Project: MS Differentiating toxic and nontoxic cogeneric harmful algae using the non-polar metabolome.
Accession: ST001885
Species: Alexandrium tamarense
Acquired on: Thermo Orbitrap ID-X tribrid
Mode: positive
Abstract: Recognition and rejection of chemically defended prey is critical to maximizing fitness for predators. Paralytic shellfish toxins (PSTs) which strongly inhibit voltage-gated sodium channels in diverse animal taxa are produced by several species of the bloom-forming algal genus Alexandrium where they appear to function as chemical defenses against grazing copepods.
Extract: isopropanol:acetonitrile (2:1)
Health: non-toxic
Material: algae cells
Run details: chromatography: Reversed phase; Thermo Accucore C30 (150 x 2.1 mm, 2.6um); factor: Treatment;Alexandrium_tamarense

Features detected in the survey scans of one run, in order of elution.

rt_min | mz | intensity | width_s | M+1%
2.03 | 662.405 | 4.8e5 | 4 | 38
2.03 | 398.233 | 4.4e5 | 3 | 27
2.03 | 948.571 | 3.1e5 | 3 | -
2.03 | 355.190 | 3.1e5 | 4 | -
2.03 | 630.379 | 1.8e6 | 4 | 36
2.03 | 570.358 | 1.7e6 | 4 | 43
2.03 | 377.236 | 9.5e5 | 3 | -
2.03 | 571.342 | 7.8e5 | 3 | 39
2.03 | 595.342 | 7.7e5 | 4 | 38
2.03 | 517.310 | 7.4e5 | 3 | -
2.03 | 173.448 | 7.0e5 | 4 | -
2.03 | 181.122 | 6.2e5 | 4 | -
2.03 | 527.434 | 5.6e5 | 3 | -
2.03 | 800.604 | 5.1e5 | 3 | 62
2.03 | 223.064 | 5.0e5 | 2 | -
2.03 | 518.313 | 4.7e5 | 3 | -
2.03 | 852.478 | 4.6e5 | 3 | -
2.03 | 507.326 | 3.4e5 | 2 | -
2.03 | 630.421 | 3.1e5 | 12 | 56
2.03 | 397.216 | 3.1e5 | 2 | -
2.04 | 732.547 | 2.5e6 | 3 | 44
2.04 | 570.458 | 2.4e6 | 6 | 30
2.04 | 463.131 | 2.2e6 | 3 | 37
2.04 | 614.484 | 1.9e6 | 5 | 40
2.04 | 776.573 | 1.6e6 | 3 | 44
2.04 | 602.427 | 8.0e5 | 5 | -
2.04 | 656.437 | 7.7e5 | 4 | 42
2.04 | 480.157 | 6.7e5 | 3 | -
2.04 | 445.120 | 6.7e5 | 2 | -
2.04 | 371.101 | 6.4e5 | 3 | -
2.04 | 980.558 | 6.0e5 | 6 | -
2.04 | 297.082 | 4.9e5 | 3 | -
2.04 | 604.406 | 4.8e5 | 7 | -
2.04 | 1080.798 | 4.7e5 | 3 | -
2.04 | 510.343 | 4.3e5 | 3 | -
2.04 | 1281.725 | 3.5e5 | 2 | 123
2.04 | 560.416 | 3.1e5 | 3 | -
2.05 | 688.521 | 2.9e6 | 3 | 36
2.05 | 526.431 | 2.4e6 | 6 | 29
2.05 | 977.583 | 7.3e5 | 4 | 149
2.05 | 1306.777 | 6.6e5 | 4 | 116
2.05 | 861.581 | 5.8e5 | 3 | 40
2.05 | 966.045 | 5.7e5 | 3 | 138
2.05 | 645.256 | 5.7e5 | 3 | 44
2.05 | 501.340 | 5.5e5 | 2 | -
2.05 | 752.473 | 5.3e5 | 4 | 57
2.05 | 1283.701 | 5.2e5 | 4 | 96
2.05 | 662.907 | 4.6e5 | 3 | -
2.05 | 508.188 | 4.1e5 | 3 | -
2.05 | 760.500 | 3.8e5 | 2 | -
2.05 | 654.458 | 3.2e5 | 3 | -
2.06 | 482.405 | 2.5e6 | 6 | 25
2.06 | 438.379 | 2.5e6 | 6 | 22
2.06 | 719.471 | 9.8e5 | 2 | 22
2.06 | 514.363 | 5.6e5 | 3 | 99
2.06 | 617.384 | 5.3e5 | 3 | 30
2.06 | 417.279 | 4.5e5 | 5 | 39
2.06 | 502.316 | 4.4e5 | 3 | 46
2.06 | 1313.734 | 4.2e5 | 3 | -
2.06 | 319.334 | 4.1e5 | 7 | -
2.06 | 507.272 | 3.9e5 | 2 | -
2.06 | 617.420 | 3.6e5 | 4 | -
2.07 | 530.348 | 1.2e6 | 3 | 33
2.07 | 480.390 | 1.1e6 | 3 | 29
2.07 | 588.411 | 8.7e5 | 4 | 42
2.07 | 615.404 | 8.6e5 | 3 | -
2.07 | 309.242 | 6.0e5 | 5 | -
2.07 | 1313.065 | 4.9e5 | 3 | 59
2.07 | 1313.399 | 3.7e5 | 3 | -
2.08 | 391.263 | 2.8e6 | 3 | 24
2.08 | 516.389 | 1.2e6 | 4 | 33
2.08 | 457.314 | 1.2e6 | 4 | 23
2.08 | 607.183 | 1.1e6 | 4 | -
2.08 | 483.409 | 7.4e5 | 2 | -
2.08 | 719.471 | 6.9e5 | 3 | 31
2.08 | 656.235 | 6.8e5 | 3 | 41
2.08 | 333.300 | 5.0e5 | 8 | -
2.08 | 466.410 | 3.9e5 | 4 | 32
2.09 | 394.353 | 1.1e6 | 6 | 28
2.09 | 520.355 | 1.1e6 | 3 | 30
2.09 | 671.272 | 8.4e5 | 4 | 50
2.09 | 562.402 | 7.3e5 | 4 | 23
2.09 | 373.253 | 6.8e5 | 4 | 35
2.09 | 350.326 | 4.7e5 | 5 | -
2.09 | 1138.840 | 4.5e5 | 3 | -
2.09 | 422.384 | 3.6e5 | 6 | -
2.09 | 492.324 | 3.3e5 | 4 | -
2.09 | 1253.533 | 3.1e5 | 2 | -
2.10 | 472.363 | 1.8e6 | 3 | 25
2.10 | 436.363 | 9.0e5 | 3 | -
2.10 | 758.505 | 7.5e5 | 3 | 41
2.10 | 532.384 | 7.1e5 | 3 | -
2.10 | 377.326 | 5.9e5 | 6 | -
2.10 | 659.199 | 5.4e5 | 3 | 36
2.10 | 1281.367 | 5.3e5 | 3 | 73
2.10 | 960.553 | 4.9e5 | 6 | 60
2.10 | 587.321 | 4.6e5 | 3 | -
2.10 | 1288.570 | 3.8e5 | 5 | 66
2.10 | 589.319 | 3.8e5 | 3 | -
2.10 | 478.410 | 3.8e5 | 3 | -
